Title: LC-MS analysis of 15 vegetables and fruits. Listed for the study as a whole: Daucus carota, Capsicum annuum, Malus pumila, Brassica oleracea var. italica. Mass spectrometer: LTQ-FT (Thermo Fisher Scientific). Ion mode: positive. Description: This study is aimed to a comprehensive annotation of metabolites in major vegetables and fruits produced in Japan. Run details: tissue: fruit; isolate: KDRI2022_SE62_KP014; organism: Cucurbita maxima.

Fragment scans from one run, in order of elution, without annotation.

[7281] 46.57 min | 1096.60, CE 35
[354.20,127]; [608.22,579]; [683.51,329]; [707.78,148]; [992.99,227]; [1035.66,164]; [1067.48,119]; [1069.47,999]; [1071.09,287]; [1078.93,466]

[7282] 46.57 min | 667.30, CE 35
[452.21,65]; [453.28,142]; [479.29,75]; [510.25,322]; [511.22,689]; [618.17,128]; [632.35,50]; [635.39,333]; [636.22,999]; [650.25,79]

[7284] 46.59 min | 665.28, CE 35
[510.22,73]; [615.16,181]; [633.13,123]; [647.14,999]

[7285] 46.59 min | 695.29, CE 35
[333.21,289]; [351.01,784]; [506.35,448]; [537.65,373]; [538.27,995]; [644.90,339]; [659.39,440]; [663.34,769]; [665.50,274]; [677.09,999]

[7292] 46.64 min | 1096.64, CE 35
[608.86,631]; [679.34,316]; [683.44,999]; [757.13,270]; [782.34,887]; [783.58,359]; [1018.08,285]; [1034.22,503]; [1081.89,514]; [1082.63,295]

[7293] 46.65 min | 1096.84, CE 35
[357.27,280]; [458.84,276]; [608.13,217]; [683.44,999]; [707.48,490]; [782.00,277]; [782.71,628]; [851.03,177]; [1048.32,601]; [1064.22,250]

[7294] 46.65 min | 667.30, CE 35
[452.28,87]; [453.33,119]; [479.18,92]; [497.14,50]; [510.21,290]; [511.19,521]; [618.22,117]; [635.23,390]; [636.24,999]; [650.24,65]

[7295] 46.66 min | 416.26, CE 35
[133.05,78]; [190.99,270]; [209.06,999]; [370.90,430]

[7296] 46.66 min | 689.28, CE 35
[657.24,999]

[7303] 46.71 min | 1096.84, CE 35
[584.43,383]; [683.25,658]; [782.35,999]; [872.14,165]; [1018.21,207]; [1038.90,261]; [1066.79,437]; [1071.52,411]; [1081.86,363]; [1083.29,422]

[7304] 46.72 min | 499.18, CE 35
[173.07,199]; [187.11,180]; [197.04,114]; [205.03,127]; [214.98,999]; [233.02,501]; [336.91,326]; [347.10,84]; [437.31,89]; [481.14,204]

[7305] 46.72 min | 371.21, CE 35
[134.04,253]; [209.16,368]; [210.10,999]; [232.74,248]; [302.78,620]; [309.21,280]; [327.09,300]; [337.24,231]; [354.14,704]; [355.07,235]

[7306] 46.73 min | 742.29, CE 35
[253.15,681]; [331.19,612]; [399.90,949]; [400.66,721]; [562.55,999]; [588.22,463]; [684.35,732]; [696.01,774]; [707.32,810]; [716.06,983]

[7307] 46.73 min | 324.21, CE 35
[268.15,999]

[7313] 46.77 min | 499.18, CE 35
[144.98,44]; [173.02,161]; [187.08,222]; [197.09,113]; [205.04,97]; [214.97,999]; [233.07,436]; [336.91,275]; [437.35,55]; [481.07,133]

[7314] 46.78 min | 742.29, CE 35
[253.08,415]; [270.74,563]; [383.15,486]; [400.40,732]; [497.60,351]; [501.55,359]; [562.60,999]; [678.64,376]; [723.97,430]; [724.72,360]

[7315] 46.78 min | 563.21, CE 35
[177.05,71]; [271.34,67]; [289.23,88]; [337.23,136]; [365.15,80]; [383.39,74]; [401.37,72]; [499.12,999]; [500.30,532]; [545.12,159]

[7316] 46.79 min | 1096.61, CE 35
[584.58,233]; [679.24,331]; [683.58,349]; [782.51,888]; [842.03,470]; [1064.27,201]; [1069.33,608]; [1073.23,999]; [1074.01,544]; [1079.97,270]

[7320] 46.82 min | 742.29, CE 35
[252.95,669]; [270.96,198]; [294.83,153]; [307.03,151]; [383.15,281]; [400.31,377]; [562.50,999]; [648.12,137]; [699.05,139]; [723.34,235]

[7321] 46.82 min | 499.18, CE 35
[159.04,64]; [173.01,160]; [187.08,215]; [197.09,124]; [205.17,117]; [214.98,999]; [233.05,470]; [336.86,279]; [437.27,43]; [481.23,127]

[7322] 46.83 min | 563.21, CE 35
[176.87,59]; [336.99,46]; [338.25,45]; [383.01,87]; [416.21,55]; [499.11,999]; [500.19,327]; [545.02,68]; [546.78,106]

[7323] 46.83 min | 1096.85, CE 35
[509.45,125]; [595.60,176]; [608.70,184]; [683.34,850]; [782.59,999]; [1015.14,173]; [1066.45,910]; [1068.20,314]; [1071.84,606]; [1078.38,203]

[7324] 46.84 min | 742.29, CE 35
[253.05,440]; [271.30,476]; [401.54,458]; [418.38,830]; [436.01,422]; [562.40,451]; [563.83,411]; [620.02,538]; [675.87,383]; [725.21,999]

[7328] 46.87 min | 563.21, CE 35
[253.07,89]; [270.74,50]; [318.90,72]; [383.11,84]; [438.58,80]; [481.14,66]; [499.13,999]; [500.22,352]; [527.27,50]; [545.15,103]

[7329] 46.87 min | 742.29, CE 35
[272.00,300]; [384.46,639]; [400.29,412]; [401.64,520]; [436.14,393]; [541.78,999]; [562.61,290]; [563.62,189]; [724.65,399]; [725.52,251]

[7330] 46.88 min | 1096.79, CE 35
[392.05,657]; [537.47,465]; [608.24,483]; [683.53,607]; [707.52,887]; [782.45,730]; [783.52,385]; [1035.36,481]; [1055.33,942]; [1079.21,999]

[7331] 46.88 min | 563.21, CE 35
[221.03,176]; [366.18,223]; [383.31,300]; [401.97,999]; [500.09,957]; [501.24,539]; [528.85,827]; [544.78,278]; [546.15,747]; [556.28,194]

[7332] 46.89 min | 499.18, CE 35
[172.96,181]; [174.05,156]; [188.05,186]; [215.00,581]; [215.96,999]; [233.06,390]; [234.11,479]; [337.06,162]; [338.03,218]; [482.06,300]

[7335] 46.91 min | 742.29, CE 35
[252.97,779]; [359.16,380]; [383.12,860]; [400.49,999]; [401.36,771]; [418.27,885]; [563.76,395]; [660.29,610]; [692.87,401]; [724.76,462]

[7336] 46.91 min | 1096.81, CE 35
[594.47,249]; [683.46,626]; [684.20,222]; [707.41,293]; [782.31,999]; [783.33,195]; [852.48,172]; [1004.80,258]; [1075.38,434]; [1083.45,418]
